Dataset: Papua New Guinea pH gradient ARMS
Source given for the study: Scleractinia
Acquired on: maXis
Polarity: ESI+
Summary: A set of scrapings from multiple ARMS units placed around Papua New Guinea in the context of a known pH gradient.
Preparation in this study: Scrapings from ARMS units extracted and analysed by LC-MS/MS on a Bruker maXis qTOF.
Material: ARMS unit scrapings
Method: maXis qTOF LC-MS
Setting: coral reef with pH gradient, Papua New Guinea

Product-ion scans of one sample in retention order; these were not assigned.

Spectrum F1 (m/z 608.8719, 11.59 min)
mz, Relative
90.975, 15
106.951, 12
158.962, 14
197.976, 16
200.948, 100
226.946, 56
243.942, 11
286.301, 12
311.924, 16
334.958, 13
336.923, 86
338.934, 16
341.252, 17
355.071, 16
362.925, 25
401.939, 10
401.950, 17
404.907, 30
409.150, 11
430.912, 25
447.883, 15
490.067, 12
547.050, 11
557.042, 14
566.865, 18
605.298, 12
606.273, 14
606.754, 13

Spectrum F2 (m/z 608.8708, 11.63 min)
mz, Relative
158.959, 17
200.949, 83
226.948, 34
226.978, 12
227.743, 13
241.094, 12
242.918, 14
265.958, 45
268.931, 19
294.929, 13
299.048, 15
301.162, 12
333.936, 12
334.914, 12
336.924, 100
337.922, 12
338.966, 12
355.066, 15
362.927, 12
366.897, 12
401.934, 39
402.954, 17
404.910, 34
430.902, 18
447.901, 17
463.346, 12
499.924, 13
566.889, 15

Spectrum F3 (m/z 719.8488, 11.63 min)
mz, Relative
90.979, 12
129.989, 12
158.959, 22
226.950, 100
242.917, 13
243.934, 12
244.935, 17
265.962, 14
294.940, 27
310.922, 17
311.934, 13
336.928, 13
355.265, 13
362.920, 32
378.909, 14
385.255, 12
401.933, 25
430.913, 18
447.901, 20
498.902, 17
499.897, 19
514.337, 16
527.021, 12
532.908, 16
537.416, 11
538.925, 12
608.880, 16
716.791, 12

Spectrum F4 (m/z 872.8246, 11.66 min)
mz, Relative
106.945, 12
158.959, 20
226.948, 100
294.943, 10
295.952, 9
310.914, 9
362.922, 28
364.914, 10
423.891, 11
430.914, 16
431.921, 16
437.183, 10
559.865, 11
566.882, 17
566.937, 11
600.852, 12
600.998, 11
601.130, 9
601.905, 10
601.950, 9
634.878, 23
666.827, 9
667.985, 10
673.557, 11
702.881, 12
770.832, 14
832.252, 10
838.823, 11

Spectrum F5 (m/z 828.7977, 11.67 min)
mz, Relative
132.985, 17
158.962, 32
216.921, 16
226.948, 100
227.953, 13
265.956, 22
270.982, 14
294.943, 14
319.909, 13
336.926, 34
352.894, 15
362.924, 14
420.885, 37
430.897, 21
466.828, 14
488.875, 16
499.906, 15
549.497, 13
554.894, 15
567.875, 14
608.866, 17
624.831, 26
625.606, 15
682.834, 14
691.521, 14
744.837, 17
825.686, 37
826.712, 23

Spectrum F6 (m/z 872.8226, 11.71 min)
mz, Relative
158.961, 14
226.949, 100
242.918, 11
244.033, 11
265.960, 12
266.957, 11
294.942, 10
362.928, 19
430.241, 9
430.908, 62
431.910, 12
498.895, 22
566.886, 20
570.340, 10
584.914, 10
608.879, 10
634.867, 17
651.871, 9
695.441, 10
702.851, 19
703.878, 11
737.176, 13
740.833, 10
795.992, 11
826.842, 11
869.615, 14
869.715, 9
870.795, 11

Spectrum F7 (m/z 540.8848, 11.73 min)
mz, Relative
90.977, 10
106.953, 17
129.989, 35
135.005, 17
136.011, 14
158.964, 26
159.970, 27
162.939, 17
197.976, 15
200.951, 100
217.095, 12
221.975, 13
226.951, 80
230.929, 14
235.088, 13
242.921, 15
243.937, 13
265.964, 33
266.967, 14
291.882, 13
298.915, 10
302.061, 10
315.903, 17
336.089, 12
411.239, 16
507.787, 13
509.399, 21
538.603, 12

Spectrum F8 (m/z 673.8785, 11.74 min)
mz, Relative
129.988, 16
150.123, 14
170.023, 15
199.922, 15
200.919, 20
200.950, 42
226.951, 100
265.960, 44
266.973, 26
269.944, 12
294.930, 15
302.206, 12
333.966, 12
335.039, 12
336.924, 49
341.161, 13
353.179, 18
370.877, 18
391.914, 14
430.919, 17
434.890, 11
438.204, 16
472.883, 12
476.336, 13
508.936, 17
514.874, 13
516.846, 13
672.262, 12

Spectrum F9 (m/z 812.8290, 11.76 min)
mz, Relative
150.126, 100
151.125, 12
158.964, 15
226.950, 36
242.925, 13
362.917, 12
380.901, 12
393.282, 12
404.918, 11
405.913, 11
406.955, 19
420.877, 11
428.382, 15
430.912, 23
447.901, 12
469.917, 18
498.895, 32
537.925, 10
540.878, 27
541.869, 11
542.948, 13
605.906, 16
609.908, 10
647.894, 10
673.899, 11
719.844, 16
779.765, 12
810.732, 11

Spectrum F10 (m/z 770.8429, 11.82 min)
mz, Relative
158.962, 5
226.949, 100
294.941, 17
362.925, 66
363.940, 4
430.914, 42
498.899, 5
566.900, 10
702.874, 4

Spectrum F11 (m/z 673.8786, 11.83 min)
mz, Relative
149.018, 13
158.962, 50
174.950, 17
197.224, 14
200.950, 54
213.070, 17
226.952, 77
242.929, 17
264.923, 11
265.959, 100
266.952, 11
294.938, 15
309.240, 16
311.927, 14
333.181, 13
336.928, 55
342.140, 18
362.932, 19
363.929, 17
375.933, 16
401.930, 12
401.952, 18
410.845, 14
436.881, 17
447.910, 29
477.798, 13
603.413, 12
671.093, 14

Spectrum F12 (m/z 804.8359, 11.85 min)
mz, Relative
136.107, 16
144.111, 16
158.963, 25
216.920, 14
226.951, 100
228.947, 10
242.922, 13
294.939, 21
362.924, 28
364.924, 14
381.280, 11
394.975, 12
430.914, 35
432.935, 11
450.937, 11
466.826, 13
490.868, 12
498.904, 36
515.921, 11
566.895, 44
568.913, 12
576.529, 15
599.339, 11
634.879, 25
702.863, 12
703.862, 12
703.903, 15
770.833, 25

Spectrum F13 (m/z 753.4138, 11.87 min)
mz, Relative
94.085, 9
150.124, 6
158.959, 7
174.951, 6
198.956, 6
200.954, 7
226.951, 43
336.919, 8
342.071, 8
362.925, 10
389.171, 6
401.979, 7
430.924, 13
469.923, 8
488.900, 8
566.912, 8
666.920, 6
685.435, 100
686.441, 37
687.446, 15
691.865, 6
709.392, 15
710.385, 7
711.387, 6
712.007, 6
712.373, 8
736.834, 6
751.473, 8

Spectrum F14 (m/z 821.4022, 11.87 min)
mz, Relative
129.988, 12
158.964, 16
161.108, 11
181.074, 12
226.955, 14
265.959, 15
341.169, 14
359.190, 33
362.927, 17
376.955, 12
404.920, 16
430.914, 28
463.230, 12
465.207, 16
472.269, 11
546.272, 12
566.893, 13
595.472, 12
634.753, 13
634.890, 12
666.840, 12
684.290, 19
685.439, 100
685.577, 14
686.452, 37
687.441, 22
744.851, 11
809.875, 15

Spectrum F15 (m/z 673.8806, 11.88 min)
mz, Relative
129.986, 15
149.019, 18
158.965, 67
174.956, 13
184.921, 19
200.949, 86
202.228, 15
226.949, 88
243.941, 27
265.961, 100
266.962, 13
268.936, 11
304.232, 14
317.924, 12
336.926, 49
336.970, 15
339.943, 16
362.925, 40
375.940, 11
402.926, 15
404.915, 12
430.904, 12
453.201, 12
469.927, 14
514.896, 15
515.917, 11
582.881, 12
629.424, 12

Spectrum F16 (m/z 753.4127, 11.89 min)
mz, Relative
125.133, 10
158.958, 13
197.972, 9
226.952, 29
227.955, 8
238.114, 9
244.984, 15
265.970, 9
294.932, 10
341.012, 8
346.948, 11
381.432, 8
404.910, 17
422.899, 10
430.918, 16
506.952, 12
560.840, 9
598.853, 8
641.208, 9
685.438, 100
686.436, 46
687.444, 26
692.840, 8
709.375, 25
711.388, 9
711.456, 10
712.389, 9
714.038, 8

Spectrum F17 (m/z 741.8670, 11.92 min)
mz, Relative
90.978, 19
129.990, 15
158.963, 27
200.952, 28
226.951, 94
227.957, 15
242.926, 16
265.959, 100
294.934, 16
302.146, 18
311.054, 18
326.100, 22
333.956, 47
336.926, 71
339.284, 16
362.934, 26
401.931, 18
402.935, 17
469.920, 15
473.906, 15
536.554, 17
537.937, 16
540.877, 15
556.851, 15
634.884, 21
695.610, 17
728.797, 17
730.841, 18

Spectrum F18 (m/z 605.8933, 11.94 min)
mz, Relative
54.038, 9
129.985, 12
130.006, 8
158.963, 21
172.115, 14
197.975, 8
200.951, 56
226.950, 100
243.948, 10
264.931, 9
265.959, 21
266.966, 9
267.975, 8
294.932, 8
336.922, 13
337.925, 11
373.941, 8
379.914, 10
403.019, 12
404.923, 9
447.922, 8
448.904, 9
469.290, 11
487.802, 8
529.198, 8
565.427, 8
603.495, 8
604.121, 9

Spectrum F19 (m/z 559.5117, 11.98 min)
mz, Relative
56.892, 9
158.963, 56
200.952, 19
206.957, 16
216.922, 32
218.919, 20
226.948, 55
227.960, 22
238.914, 15
242.933, 14
265.959, 19
273.167, 11
281.993, 23
285.110, 16
294.942, 16
298.931, 15
352.889, 15
362.905, 17
366.908, 18
377.030, 10
404.902, 20
409.151, 9
491.293, 16
500.481, 15
525.359, 20
550.823, 9
557.508, 9
559.520, 100

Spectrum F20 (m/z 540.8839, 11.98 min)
mz, Relative
129.991, 28
132.984, 25
135.002, 10
158.962, 37
174.941, 13
195.012, 10
197.979, 23
198.956, 9
200.951, 100
202.991, 14
223.947, 13
226.951, 37
227.953, 19
230.928, 12
239.964, 12
242.925, 12
243.935, 11
269.966, 14
272.293, 16
282.278, 13
283.278, 25
336.927, 9
374.961, 11
378.910, 17
379.907, 11
474.227, 12
501.180, 12
539.319, 21

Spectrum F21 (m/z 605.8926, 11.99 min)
mz, Relative
106.952, 16
129.985, 22
132.982, 14
158.958, 13
158.974, 16
175.956, 11
200.953, 100
216.939, 13
226.952, 64
230.927, 13
243.942, 10
265.961, 53
266.972, 13
295.972, 15
298.914, 12
311.921, 11
336.930, 12
354.233, 10
362.173, 12
362.931, 12
394.881, 13
449.309, 15
490.892, 14
507.863, 12
536.254, 14
577.315, 12
603.414, 19
603.514, 12

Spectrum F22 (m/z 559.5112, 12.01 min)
mz, Relative
123.038, 4
140.961, 3
158.963, 5
200.947, 2
216.922, 7
219.092, 3
226.949, 8
227.957, 3
230.925, 2
243.091, 3
256.129, 3
265.959, 4
276.926, 3
298.913, 3
352.897, 2
357.135, 2
366.893, 3
366.923, 2
376.956, 3
381.316, 2
502.879, 3
552.698, 2
555.870, 2
556.308, 3
557.433, 2
557.490, 2
557.546, 4
559.516, 100

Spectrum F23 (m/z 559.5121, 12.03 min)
mz, Relative
129.990, 4
140.956, 3
158.969, 11
175.035, 3
200.951, 5
201.076, 3
216.928, 4
217.962, 2
218.927, 3
226.953, 6
230.940, 2
248.941, 4
265.958, 3
276.959, 3
287.194, 3
296.160, 2
298.903, 3
335.216, 4
353.084, 2
516.524, 2
520.294, 2
525.811, 2
555.682, 3
556.902, 2
557.297, 3
557.410, 4
557.833, 3
559.520, 100

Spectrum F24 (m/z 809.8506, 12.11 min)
mz, Relative
135.101, 15
150.129, 100
151.130, 13
152.053, 12
158.967, 14
226.954, 54
242.929, 15
265.964, 28
268.966, 12
294.945, 17
322.205, 17
333.945, 13
336.936, 24
354.106, 12
362.923, 39
363.938, 25
401.944, 29
402.944, 13
420.888, 13
430.926, 32
464.946, 14
469.930, 17
472.907, 22
498.906, 22
536.914, 14
540.913, 12
702.883, 14
751.600, 13

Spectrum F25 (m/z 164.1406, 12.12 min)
mz, Relative
61.016, 8
94.069, 10
107.081, 11
120.085, 30
121.093, 10
122.086, 10
132.088, 8
134.100, 87
135.109, 100
136.113, 15
146.101, 8
147.103, 10
148.116, 18
149.127, 19
150.131, 23
151.111, 9

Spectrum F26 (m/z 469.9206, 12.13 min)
mz, Relative
129.991, 100
130.012, 12
197.980, 14
198.965, 11
200.098, 8
200.960, 20
221.984, 13
226.963, 8
265.979, 15
379.140, 5
385.178, 16
387.153, 11
405.156, 9
444.863, 13
467.320, 8
467.363, 10

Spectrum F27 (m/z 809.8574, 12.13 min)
mz, Relative
135.106, 12
140.963, 13
150.105, 15
150.133, 53
158.970, 31
226.960, 100
227.960, 16
242.928, 18
257.254, 13
292.952, 13
319.204, 13
332.964, 12
333.964, 14
336.935, 40
347.030, 13
362.937, 61
391.922, 13
401.952, 17
447.928, 15
469.946, 17
472.917, 29
474.398, 13
498.918, 15
537.941, 12
566.900, 17
583.956, 20
605.917, 13
640.852, 12

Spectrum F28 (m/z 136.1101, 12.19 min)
mz, Relative
91.050, 6
91.067, 6
92.055, 5
94.077, 9
95.103, 5
103.069, 5
104.060, 9
105.071, 5
106.076, 30
107.080, 10
115.066, 5
116.063, 5
117.071, 5
118.079, 7
119.083, 6
120.093, 48
121.100, 100
121.148, 7
122.103, 5
134.111, 9

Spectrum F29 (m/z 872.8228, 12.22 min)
mz, Relative
150.151, 24
158.985, 18
226.978, 57
227.972, 18
243.973, 21
257.069, 16
294.975, 18
327.028, 20
362.974, 100
363.989, 15
379.957, 18
430.967, 45
469.982, 14
498.940, 19
498.974, 18
537.980, 13
566.958, 30
566.969, 31
567.926, 15
601.174, 19
605.981, 16
634.947, 32
738.574, 15
770.946, 13
790.546, 14
801.947, 20
826.778, 17
872.831, 14

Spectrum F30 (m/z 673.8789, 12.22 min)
mz, Relative
90.991, 11
158.978, 24
198.980, 13
226.977, 78
253.001, 10
265.998, 100
294.975, 18
302.266, 11
336.963, 47
352.940, 11
356.024, 16
362.967, 13
369.213, 14
369.917, 11
375.998, 10
393.349, 11
401.990, 13
402.987, 12
403.987, 10
428.297, 15
438.932, 10
488.947, 15
502.918, 17
554.896, 12
564.663, 14
575.178, 13
597.607, 12
634.395, 11

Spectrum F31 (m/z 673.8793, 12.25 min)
mz, Relative
130.011, 13
158.985, 15
193.122, 14
198.005, 22
200.856, 12
200.984, 19
226.982, 100
266.001, 38
267.006, 14
268.992, 13
294.994, 15
303.167, 15
313.201, 15
336.982, 13
339.021, 13
362.978, 15
379.977, 15
393.366, 12
404.968, 20
420.949, 15
430.990, 13
432.990, 15
447.978, 16
502.947, 12
504.940, 15
537.272, 13
576.992, 12
641.024, 16

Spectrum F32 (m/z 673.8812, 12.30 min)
mz, Relative
90.993, 13
130.012, 26
158.991, 26
200.991, 55
216.985, 12
218.965, 14
226.993, 100
241.012, 16
250.211, 12
266.013, 61
267.020, 14
269.011, 13
304.947, 13
306.307, 12
336.992, 36
352.974, 12
362.318, 14
362.995, 45
379.978, 14
402.228, 12
430.999, 20
437.241, 14
437.948, 12
447.995, 13
448.310, 14
507.322, 13
577.070, 14
607.561, 12

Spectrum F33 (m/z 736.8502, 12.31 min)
mz, Relative
106.969, 10
123.144, 10
158.997, 23
216.958, 10
226.996, 100
227.041, 11
228.003, 11
229.006, 9
266.009, 16
294.999, 8
311.074, 10
314.277, 9
362.996, 44
364.014, 8
365.011, 9
430.682, 8
431.003, 34
433.002, 10
435.994, 9
470.019, 11
499.016, 15
500.007, 8
502.003, 9
567.002, 25
635.000, 24
636.044, 10
637.040, 11
703.011, 25

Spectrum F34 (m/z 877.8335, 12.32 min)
mz, Relative
158.997, 24
200.997, 18
226.996, 100
247.179, 22
278.202, 18
311.980, 19
336.991, 31
342.141, 24
362.995, 51
378.979, 33
402.016, 46
431.004, 42
453.378, 18
470.022, 29
471.039, 19
499.005, 53
538.023, 33
556.967, 17
606.017, 33
609.003, 22
674.292, 17
675.045, 20
677.022, 19
702.997, 20
703.030, 24
805.808, 18
834.863, 24
875.896, 80

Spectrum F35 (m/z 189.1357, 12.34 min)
mz, Relative
91.076, 16
120.106, 17
121.108, 11
134.126, 100
135.130, 24
141.155, 12
145.117, 10
149.122, 6
149.149, 67
174.145, 17

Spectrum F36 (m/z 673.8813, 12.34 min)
mz, Relative
90.994, 14
103.926, 17
149.047, 16
158.993, 18
200.992, 45
226.997, 90
229.006, 16
266.014, 100
295.001, 14
298.080, 15
310.986, 19
311.987, 22
331.261, 18
336.999, 19
353.956, 16
362.999, 23
364.010, 16
378.995, 18
393.379, 24
402.017, 34
402.054, 17
405.000, 21
422.988, 20
431.014, 22
473.347, 14
515.010, 14
593.972, 15
671.732, 14

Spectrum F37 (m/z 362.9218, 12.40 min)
mz, Relative
90.988, 19
148.126, 12
158.984, 100
161.943, 7
162.044, 5
216.081, 8
226.742, 6
226.978, 50
227.093, 12
227.144, 7
230.092, 8
232.089, 14
240.087, 25
242.083, 11
261.744, 5
262.224, 14
281.217, 6
312.101, 11
344.276, 9
361.261, 9
361.295, 5

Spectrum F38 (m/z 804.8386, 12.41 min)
mz, Relative
158.980, 34
226.978, 100
227.978, 16
228.983, 16
242.959, 19
266.005, 23
311.960, 17
353.230, 17
362.968, 49
420.929, 17
430.965, 58
498.962, 26
537.991, 16
566.960, 49
595.063, 14
604.549, 14
605.973, 26
634.963, 16
634.974, 36
650.922, 14
702.970, 32
704.955, 15
734.904, 14
751.196, 20
770.964, 18
776.909, 18
801.761, 28
802.765, 15

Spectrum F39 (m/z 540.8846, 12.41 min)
mz, Relative
130.002, 25
133.008, 21
158.983, 59
175.972, 17
198.004, 18
198.984, 16
200.978, 100
201.010, 23
204.107, 18
226.982, 15
227.984, 12
243.980, 16
250.986, 15
252.999, 16
257.115, 15
265.991, 21
266.996, 32
268.029, 14
269.114, 17
270.995, 16
285.284, 18
294.979, 12
303.151, 16
340.112, 14
362.969, 16
378.989, 12
383.247, 15
538.393, 14

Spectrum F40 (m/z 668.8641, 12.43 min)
mz, Relative
149.036, 6
158.981, 10
177.033, 11
200.976, 7
226.973, 100
294.968, 8
329.266, 6
352.920, 5
359.003, 7
362.961, 33
391.911, 6
393.350, 6
430.955, 40
431.960, 8
437.220, 6
462.924, 6
463.926, 5
465.196, 6
465.258, 6
472.964, 7
498.954, 11
499.950, 5
530.853, 7
532.992, 5
566.941, 12
567.932, 6
634.944, 15
638.984, 7

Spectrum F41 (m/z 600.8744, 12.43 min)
mz, Relative
108.958, 5
158.979, 23
216.944, 6
226.972, 100
227.179, 7
227.979, 7
231.083, 9
240.073, 6
243.965, 5
247.942, 5
261.009, 6
265.971, 5
294.964, 10
328.017, 5
362.961, 42
378.381, 6
396.921, 6
397.042, 6
430.038, 6
430.958, 31
434.922, 6
465.003, 7
465.248, 6
492.886, 5
498.949, 12
543.547, 7
573.889, 5
598.393, 5

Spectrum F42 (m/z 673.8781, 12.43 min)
mz, Relative
90.987, 19
108.958, 17
149.033, 13
158.977, 24
200.970, 50
216.938, 16
226.975, 78
227.977, 16
228.970, 16
242.940, 16
243.968, 16
265.986, 100
266.185, 21
294.974, 20
319.256, 15
333.992, 16
336.956, 51
362.960, 25
363.960, 17
364.963, 14
371.809, 14
403.261, 16
430.957, 23
473.960, 15
489.947, 14
511.963, 16
514.956, 17
641.507, 17

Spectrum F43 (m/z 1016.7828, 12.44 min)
mz, Relative
200.976, 20
216.941, 16
226.972, 100
265.978, 16
294.962, 19
336.964, 25
362.280, 17
362.956, 43
363.209, 17
363.979, 21
378.927, 17
430.953, 46
469.966, 22
470.985, 16
540.941, 16
566.945, 20
605.958, 34
607.970, 17
608.943, 35
634.922, 21
673.946, 28
678.943, 16
693.919, 18
719.900, 17
741.957, 19
812.914, 17
838.931, 19
950.821, 16

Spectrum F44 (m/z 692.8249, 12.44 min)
mz, Relative
135.011, 14
156.088, 12
158.980, 40
198.005, 15
200.969, 14
216.944, 23
217.942, 14
224.147, 13
226.973, 100
227.983, 12
230.953, 13
268.979, 12
269.966, 18
281.977, 14
336.962, 13
352.930, 27
354.930, 13
362.960, 20
366.943, 13
369.376, 16
379.954, 15
420.928, 15
422.056, 14
430.962, 16
434.009, 12
570.914, 13
635.903, 16
689.443, 14

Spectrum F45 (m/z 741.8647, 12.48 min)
mz, Relative
129.992, 13
150.139, 11
174.939, 11
198.966, 11
200.958, 32
226.958, 100
265.974, 99
270.984, 17
294.949, 24
333.949, 11
336.938, 22
337.933, 13
362.938, 23
363.179, 10
366.926, 12
378.908, 10
378.943, 11
401.947, 19
402.957, 14
404.931, 32
413.290, 12
430.935, 14
469.947, 13
472.917, 13
504.889, 11
504.952, 11
641.856, 11
711.964, 13

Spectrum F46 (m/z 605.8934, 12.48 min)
mz, Relative
129.989, 29
158.971, 20
197.017, 12
197.975, 43
200.960, 92
201.973, 18
211.064, 19
226.958, 100
242.926, 16
243.944, 15
249.185, 15
265.972, 92
295.945, 12
301.227, 17
302.998, 13
304.976, 11
310.920, 12
336.946, 16
339.149, 11
362.936, 11
369.028, 12
371.172, 13
406.946, 12
434.912, 11
438.197, 15
544.355, 14
590.638, 11
603.550, 17

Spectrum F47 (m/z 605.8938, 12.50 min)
mz, Relative
129.989, 32
158.964, 26
176.974, 16
197.975, 30
200.953, 59
201.958, 12
203.142, 17
209.088, 17
226.951, 54
228.964, 18
230.926, 13
235.094, 14
242.921, 13
265.963, 100
268.950, 15
279.164, 15
294.933, 26
301.208, 15
336.926, 13
362.926, 15
366.910, 12
385.241, 18
430.925, 15
434.878, 11
434.907, 11
502.890, 12
539.071, 12
543.906, 10

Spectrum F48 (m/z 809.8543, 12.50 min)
mz, Relative
135.102, 14
150.129, 47
158.971, 20
200.958, 19
226.952, 100
226.984, 18
242.924, 16
265.961, 30
266.964, 17
270.972, 25
284.913, 17
295.012, 15
336.937, 19
358.435, 16
362.937, 49
381.302, 16
399.918, 14
401.940, 46
404.915, 15
409.152, 18
430.922, 33
441.143, 18
457.208, 15
472.897, 27
498.894, 18
537.922, 18
568.893, 15
651.879, 14

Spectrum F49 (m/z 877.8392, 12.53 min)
mz, Relative
158.962, 20
226.950, 100
242.922, 25
243.961, 21
265.957, 34
266.963, 19
336.921, 22
362.926, 46
363.925, 15
397.091, 20
401.932, 15
402.948, 19
404.907, 33
430.908, 68
469.922, 35
470.856, 15
470.916, 17
472.900, 25
499.888, 16
537.913, 49
540.887, 65
566.881, 27
569.588, 17
651.834, 17
704.834, 17
751.470, 17
873.677, 35
875.708, 44

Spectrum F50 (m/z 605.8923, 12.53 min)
mz, Relative
129.988, 38
150.130, 17
158.960, 34
173.080, 14
181.075, 14
191.128, 14
197.976, 40
200.949, 100
212.045, 17
221.980, 17
226.949, 47
264.928, 15
265.958, 98
266.963, 12
282.971, 14
294.936, 12
311.925, 14
335.796, 12
336.924, 16
350.218, 15
352.116, 16
367.156, 13
367.923, 14
441.165, 13
478.543, 12
502.878, 14
511.911, 16
603.400, 12

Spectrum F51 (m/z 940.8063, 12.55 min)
mz, Relative
158.965, 29
226.950, 100
227.953, 14
362.918, 14
405.195, 12
430.914, 50
432.915, 14
445.381, 12
448.886, 12
498.903, 28
558.838, 12
566.877, 17
598.862, 14
605.891, 14
634.872, 25
641.162, 16
702.866, 24
771.836, 14
771.907, 16
801.857, 12
804.841, 17
849.796, 13
875.666, 13
876.758, 15
908.844, 13
936.811, 18
937.718, 18
938.713, 12
